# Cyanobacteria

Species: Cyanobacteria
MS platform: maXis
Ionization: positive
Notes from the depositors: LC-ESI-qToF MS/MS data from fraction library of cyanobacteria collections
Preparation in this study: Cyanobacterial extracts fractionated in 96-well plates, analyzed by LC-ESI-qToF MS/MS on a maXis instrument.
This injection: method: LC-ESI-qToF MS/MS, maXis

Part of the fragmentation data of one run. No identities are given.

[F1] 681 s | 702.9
159.0	33
225.0	5
227.0	100
274.2	5
294.9	9
295.9	5
299.2	4
362.9	31
365.0	6
409.2	5
430.9	74
434.9	4
439.2	4
498.9	12
551.3	4
566.9	24
569.4	5
634.9	8
663.4	5
685.4	11
702.8	6
702.9	7

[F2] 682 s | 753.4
71.2	4
157.2	4
159.0	7
227.0	9
242.9	4
588.5	4
685.4	4
685.4	100
686.4	51
687.4	12
693.3	5
693.4	5
694.4	7
696.4	5
709.4	42
710.4	15
711.4	37
712.4	18
713.4	6
726.5	5
750.5	5
753.4	8

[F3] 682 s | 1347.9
226.9	6
276.9	3
430.9	3
566.9	3
566.9	3
664.8	2
678.8	2
685.4	100
686.4	45
687.4	14
688.4	3
702.9	2
726.5	4
727.5	2
838.8	3
910.6	2
1042.8	3
1068.7	2
1153.6	2
1347.7	2
1347.9	13
1348.2	2

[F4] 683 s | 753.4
90.1	4
159.0	5
162.9	6
227.0	8
334.1	5
344.9	6
362.9	8
403.8	4
566.9	4
685.4	100
685.5	4
686.4	48
687.4	15
688.4	5
695.4	4
709.4	54
710.4	13
711.4	43
712.4	20
713.4	6
714.4	4
753.4	22

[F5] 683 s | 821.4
143.6	8
157.1	9
159.1	8
161.1	14
162.1	7
227.0	15
262.2	8
272.0	8
295.0	7
325.0	6
380.2	6
484.9	7
529.2	6
685.4	100
685.8	7
686.4	66
686.8	7
687.4	16
707.5	6
707.9	7
740.3	8
821.7	7

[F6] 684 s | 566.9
91.0	8
99.3	6
106.4	4
133.3	5
159.0	35
227.0	100
227.0	4
228.0	5
229.0	5
282.3	4
294.9	22
310.3	4
362.9	91
363.9	4
364.9	7
430.9	55
431.9	6
432.9	7
433.0	4
501.0	4
533.4	4
566.6	11

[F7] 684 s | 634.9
99.9	8
159.0	60
160.0	8
227.0	100
228.0	8
294.9	14
301.2	7
352.8	7
362.9	7
362.9	73
363.9	8
365.0	6
428.9	7
430.9	49
431.9	7
432.9	8
482.5	6
490.0	6
498.9	6
510.6	7
566.9	6
598.4	6

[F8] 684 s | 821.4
161.1	12
164.1	6
226.9	22
239.1	6
363.9	6
430.9	8
481.9	7
488.8	7
502.9	6
551.9	6
566.9	6
634.9	10
685.4	100
686.4	46
687.4	12
688.4	9
688.9	6
702.9	6
742.8	6
774.7	6
819.4	6
819.8	7

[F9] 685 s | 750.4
216.9	5
227.0	12
273.1	5
431.9	7
477.2	5
653.3	5
685.4	100
686.4	56
686.9	5
687.3	5
693.3	15
701.3	5
709.4	62
710.4	43
711.4	36
711.5	7
712.4	12
713.4	6
714.4	8
715.0	5
746.9	6
747.0	5

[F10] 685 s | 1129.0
157.0	6
159.0	7
227.0	14
294.9	6
378.9	7
430.9	8
447.9	10
466.5	100
467.5	53
468.5	14
469.4	6
498.9	7
515.9	9
611.5	8
614.9	7
685.4	7
719.8	11
770.9	6
893.5	6
965.8	6
1091.8	7
1129.0	15

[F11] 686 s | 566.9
159.0	26
211.6	5
227.0	100
229.0	4
260.1	4
294.9	19
362.8	4
362.9	66
363.0	6
363.9	13
366.1	4
374.8	4
430.9	73
431.9	12
432.9	4
482.5	4
498.9	9
533.8	4
564.6	10
566.6	6
566.6	14
566.9	4

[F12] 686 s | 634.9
62.0	6
67.0	5
91.0	5
159.0	56
160.0	5
227.0	100
229.0	8
252.4	5
283.2	5
293.0	5
294.9	10
362.9	84
363.9	10
364.9	8
430.9	66
431.9	10
498.9	12
499.9	5
567.0	5
580.4	6
600.4	8
631.4	5

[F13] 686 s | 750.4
91.0	8
227.0	16
417.8	9
430.9	12
447.9	7
488.2	8
489.2	7
496.6	6
591.4	8
685.4	64
686.4	18
687.5	7
693.4	19
709.4	100
710.4	47
711.4	46
712.4	23
713.4	11
714.4	9
714.5	7
747.9	12
750.5	10

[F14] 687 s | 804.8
63.6	6
65.0	6
68.9	5
137.1	6
146.1	100
146.2	6
159.0	10
227.0	38
245.0	6
294.9	9
362.9	34
369.2	6
420.9	6
430.9	12
437.2	6
472.0	8
498.9	10
567.0	6
614.9	6
634.9	8
685.4	8
804.7	6

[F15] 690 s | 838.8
91.0	5
146.3	4
159.0	13
227.0	100
228.0	6
294.9	6
362.9	22
363.9	5
430.9	36
432.9	5
498.9	18
500.9	4
566.9	60
567.9	10
634.9	24
702.9	48
703.9	8
704.9	6
755.8	4
770.8	13
771.8	6
838.8	6

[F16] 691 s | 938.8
227.0	100
277.2	13
362.9	22
430.9	13
488.9	8
498.9	9
514.2	8
515.3	9
526.3	8
537.2	8
634.9	11
636.4	8
702.9	8
770.8	10
775.9	9
807.6	8
838.8	23
845.5	9
903.8	9
907.9	8
909.6	13
911.5	9

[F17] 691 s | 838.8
159.0	11
160.0	4
161.0	4
227.0	100
227.9	4
228.0	4
294.9	7
362.9	20
430.9	34
474.8	4
498.9	11
566.9	48
567.0	5
567.9	5
634.9	15
635.0	4
635.9	4
692.9	5
702.9	35
703.9	8
770.9	8
838.8	8

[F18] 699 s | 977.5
159.0	19
227.0	100
362.9	25
430.9	30
494.6	16
502.5	13
566.9	36
593.2	23
594.2	18
631.2	32
632.3	20
635.2	32
702.9	26
770.9	15
838.8	22
871.5	23
872.5	16
906.8	19
909.5	24
910.6	17
931.5	24
933.5	14

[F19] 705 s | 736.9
68.9	7
159.0	12
218.9	7
227.0	100
228.0	11
229.0	6
243.9	6
293.0	6
295.9	9
362.9	44
363.9	6
430.9	43
434.9	6
437.2	7
447.9	9
467.3	9
481.5	6
498.9	9
566.9	19
599.2	8
717.7	6
736.5	12

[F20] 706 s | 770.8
51.7	4
159.0	13
159.0	4
227.0	100
228.0	3
229.0	6
294.9	6
362.9	42
369.2	3
430.9	58
431.9	8
498.9	35
499.9	13
500.9	4
542.9	4
566.9	23
567.9	7
634.9	16
635.9	5
702.9	11
704.9	5
768.8	4

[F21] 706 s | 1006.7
159.0	11
178.7	11
227.0	100
228.0	11
246.7	9
294.9	12
348.3	11
362.9	43
430.9	24
498.9	13
566.9	24
685.4	9
702.9	20
771.9	14
772.9	13
800.9	10
838.8	11
872.1	10
873.0	11
883.8	10
906.8	10
941.3	9

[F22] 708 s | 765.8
159.0	24
175.4	9
227.0	100
289.9	8
294.9	9
310.9	9
362.9	27
420.8	7
425.1	11
430.9	60
431.9	10
434.8	13
498.9	42
502.9	9
566.9	19
633.9	8
634.9	18
702.9	14
706.6	11
728.4	8
761.5	8
763.5	10

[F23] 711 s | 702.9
71.6	2
159.0	20
227.0	65
228.0	3
229.0	3
270.9	2
271.9	3
294.9	10
362.9	27
364.9	5
430.1	3
430.9	100
431.9	5
432.9	3
473.2	2
498.9	24
499.9	2
566.9	26
568.9	3
618.8	2
634.9	6
702.9	4

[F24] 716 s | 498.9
79.3	3
159.0	16
172.1	3
184.9	3
189.4	3
227.0	100
228.0	9
229.0	3
288.3	3
294.9	13
325.8	3
362.9	15
365.2	4
402.9	3
430.9	10
434.4	3
434.9	3
495.6	15
495.8	3
496.3	4
496.6	5
497.4	3

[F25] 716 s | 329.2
230.2	8
240.3	17
263.1	9
268.3	10
282.1	7
286.3	12
326.4	5
327.2	8
327.3	11
327.4	7
329.2	5
329.2	100
329.3	7

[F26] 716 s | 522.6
159.0	5
218.1	5
263.2	5
265.5	5
270.3	10
298.3	5
420.2	5
441.3	5
469.3	5
500.0	5
505.2	5
507.9	5
518.9	5
519.3	6
520.3	7
520.4	7
520.6	8
521.0	5
522.4	8
522.6	100
522.7	5
522.7	10

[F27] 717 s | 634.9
141.0	4
159.0	43
179.0	4
227.0	100
227.0	5
228.0	6
229.0	5
282.9	5
294.9	10
352.9	4
362.3	5
362.9	58
363.9	7
397.2	5
428.9	5
430.9	54
431.9	16
432.9	4
498.9	9
618.4	4
631.6	5
632.4	4

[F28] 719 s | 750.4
159.0	11
227.0	22
229.0	7
295.0	7
362.9	11
540.7	7
566.9	12
613.9	7
634.9	8
653.3	9
709.4	100
709.9	7
710.3	7
710.4	67
711.4	49
712.4	20
713.4	7
714.1	9
746.9	14
748.6	9
748.9	8
750.4	8

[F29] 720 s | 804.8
60.2	10
146.1	19
159.0	19
227.0	100
228.0	10
243.9	8
294.9	15
295.0	9
360.3	10
362.9	24
364.9	10
430.9	33
434.9	9
498.9	17
566.9	27
567.9	9
667.8	8
702.9	8
709.4	8
728.8	10
801.6	10
803.0	9

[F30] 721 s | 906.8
159.0	12
227.0	100
362.9	34
430.9	34
498.9	16
537.2	36
538.2	16
539.2	12
555.2	36
556.2	13
565.2	11
581.2	26
587.3	21
613.2	17
614.2	16
631.3	57
632.3	22
634.9	22
702.9	27
770.9	23
903.6	16
904.6	13

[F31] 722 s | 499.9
91.0	8
155.0	4
157.0	3
159.0	14
160.0	4
162.9	8
188.7	3
210.1	4
227.0	100
228.0	12
230.9	3
294.9	9
298.9	4
299.0	4
349.7	3
362.9	13
430.9	5
430.9	3
456.8	4
480.6	4
496.6	6
500.3	3

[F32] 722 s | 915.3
103.2	25
159.0	33
227.0	100
227.0	32
227.9	45
305.1	27
310.9	31
362.9	67
363.9	26
430.9	34
504.2	36
537.2	40
556.3	32
591.2	32
591.3	28
703.9	26
899.5	32
900.2	27
910.5	55
911.6	82
912.6	52
913.6	43

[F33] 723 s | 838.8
73.4	6
90.3	4
159.0	9
226.9	4
227.0	100
228.0	11
293.0	5
362.9	24
418.2	6
430.9	13
431.9	4
433.9	4
496.9	4
499.0	4
532.0	5
566.9	36
634.9	15
702.9	17
703.9	9
704.9	9
770.9	13
838.8	6

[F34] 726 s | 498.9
54.7	3
69.4	3
78.9	3
126.0	3
149.3	3
159.0	11
160.0	3
175.8	3
227.0	100
229.0	3
230.9	3
270.6	3
294.9	11
295.0	3
362.9	25
363.9	5
430.9	10
478.0	3
494.6	4
495.6	5
496.6	4
498.9	4

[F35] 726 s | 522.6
159.0	7
185.9	8
192.4	7
227.0	11
238.2	7
263.2	7
270.3	6
296.9	6
321.9	6
371.2	11
385.2	8
428.2	7
448.3	8
464.5	7
498.9	6
520.5	7
520.6	10
522.3	6
522.3	6
522.5	11
522.6	100
522.7	17

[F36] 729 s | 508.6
126.1	7
159.0	9
216.1	8
227.0	8
242.3	8
256.3	10
268.3	7
278.3	8
285.3	9
308.9	7
311.3	9
328.9	7
363.0	7
377.0	9
430.9	5
447.9	11
506.5	9
508.2	8
508.6	100
508.6	7

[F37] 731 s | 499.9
55.4	3
121.4	4
157.0	3
159.0	18
184.9	4
189.0	3
227.0	100
228.0	9
229.0	10
294.9	9
301.2	3
362.9	35
363.9	3
364.9	4
398.3	4
434.9	5
459.4	3
495.7	3
496.5	3
496.6	6
497.3	5
497.6	5

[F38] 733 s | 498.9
100.4	2
159.0	18
178.4	2
186.4	2
216.9	2
226.6	2
226.7	3
227.0	100
227.5	2
228.0	6
229.0	3
243.3	3
285.9	2
294.9	6
362.9	21
363.9	4
364.9	3
430.9	8
495.6	11
496.3	4
496.6	8
497.3	2

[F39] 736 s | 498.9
158.9	4
159.0	15
179.0	4
182.2	6
210.2	6
227.0	100
228.0	11
229.0	5
243.9	4
271.3	4
294.9	8
362.9	13
363.9	4
407.4	4
429.2	6
430.9	5
458.3	5
495.6	14
496.3	5
496.6	9
496.8	7
497.3	5

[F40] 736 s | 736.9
118.9	11
159.0	19
218.9	8
227.0	100
259.9	12
296.0	10
362.9	77
422.9	10
430.9	27
431.9	22
432.9	9
437.1	8
494.6	10
498.9	15
510.3	9
519.2	9
566.9	21
634.9	16
634.9	11
636.9	11
702.9	15
725.6	10

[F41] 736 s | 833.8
159.0	12
227.0	100
228.0	12
294.9	20
353.3	9
358.9	8
362.9	40
390.3	8
426.2	11
430.9	37
431.9	17
436.2	8
477.0	8
498.9	15
566.9	16
622.8	8
634.9	18
702.9	46
703.9	9
735.6	8
736.9	9
742.8	8

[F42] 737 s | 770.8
108.1	5
149.0	4
159.0	22
226.9	4
227.0	100
228.0	7
272.0	4
294.9	12
362.9	38
363.9	7
430.9	37
432.9	5
498.9	30
566.9	35
567.5	5
569.9	4
634.9	15
636.9	5
640.8	4
702.9	7
770.6	4
770.9	5

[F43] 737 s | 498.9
64.6	4
137.0	4
159.0	22
226.7	6
227.0	100
228.0	8
242.6	5
243.9	4
272.3	4
294.9	22
297.9	5
317.1	4
338.9	5
362.9	22
430.9	7
431.9	4
450.6	4
453.3	4
495.6	21
496.4	4
496.6	12
497.4	4

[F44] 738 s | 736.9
46.0	5
159.0	6
193.0	6
215.0	6
227.0	100
294.9	5
362.9	37
366.9	10
430.9	17
431.1	5
431.9	10
475.0	5
488.3	5
498.9	8
535.0	6
566.9	9
631.9	6
652.4	5
733.3	6
734.8	5
736.5	9
736.6	5

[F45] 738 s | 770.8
159.0	27
227.0	100
228.0	4
291.9	3
294.9	7
295.1	3
362.9	24
430.9	31
431.9	4
432.9	5
498.9	38
499.9	5
566.9	31
567.9	9
568.9	4
583.9	3
634.9	23
635.9	4
636.9	5
692.8	4
702.9	8
746.5	4

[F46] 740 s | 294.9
69.2	7
91.0	8
124.5	6
157.0	5
159.0	100
160.0	9
160.1	9
176.0	4
227.0	84
228.0	9
229.0	7
235.1	5
273.1	7
293.1	5
293.2	16
293.2	10

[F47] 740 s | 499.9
52.2	4
91.0	6
118.3	3
146.1	3
159.0	17
160.0	3
227.0	100
228.0	6
229.0	3
230.9	3
237.1	3
279.3	3
294.9	11
296.9	3
323.0	4
362.9	24
366.9	3
367.9	3
430.9	9
469.3	4
496.6	8
497.6	3

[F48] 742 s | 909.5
159.0	20
227.0	100
294.9	13
362.9	16
430.9	32
498.9	15
537.2	29
538.2	13
539.3	9
555.2	11
566.9	9
582.2	9
588.3	13
613.2	12
631.3	18
632.3	12
634.9	31
702.9	16
770.9	20
905.6	11
906.8	9
909.5	41

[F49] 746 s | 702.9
159.0	23
213.1	4
214.2	4
227.0	91
228.0	6
294.9	5
345.0	4
362.9	44
363.9	8
430.9	100
431.9	6
432.9	4
433.9	4
498.9	21
499.9	4
566.9	44
567.9	4
634.9	12
667.4	5
699.6	4
702.5	6
702.9	10

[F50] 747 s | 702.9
159.0	23
161.1	3
174.9	3
226.5	4
226.9	100
228.0	7
273.0	3
294.9	7
362.9	32
363.9	5
406.9	3
430.9	89
431.9	12
435.3	3
498.9	43
499.9	4
500.9	5
566.9	23
634.9	8
635.9	5
702.9	3
702.9	5

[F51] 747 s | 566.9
91.0	8
156.9	6
159.0	57
174.9	6
211.1	5
226.9	100
228.9	5
238.9	5
270.3	5
282.3	6
294.9	20
336.9	5
362.9	52
363.9	12
430.9	40
431.0	6
431.9	6
498.9	9
499.9	6
548.6	5
566.6	10
566.9	7

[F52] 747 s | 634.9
91.8	7
94.7	6
119.4	5
157.0	5
159.0	56
215.7	5
224.4	6
226.9	100
227.9	5
282.3	6
294.9	12
362.9	66
364.9	5
399.4	6
430.9	92
431.9	9
433.0	6
483.5	7
498.9	25
510.5	6
566.9	9
634.9	10

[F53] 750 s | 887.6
227.0	20
244.0	7
351.2	6
362.9	12
531.2	20
532.2	12
539.2	100
542.3	8
547.2	8
548.2	10
549.3	11
559.2	6
560.2	9
577.2	8
591.3	59
592.3	29
607.3	9
608.3	16
609.3	24
610.3	13
611.3	6
887.6	39

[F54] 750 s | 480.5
159.0	8
227.0	12
228.0	6
228.3	6
229.3	5
256.3	6
257.3	5
357.7	8
431.9	7
441.3	12
464.5	8
478.3	6
478.5	7
480.5	100
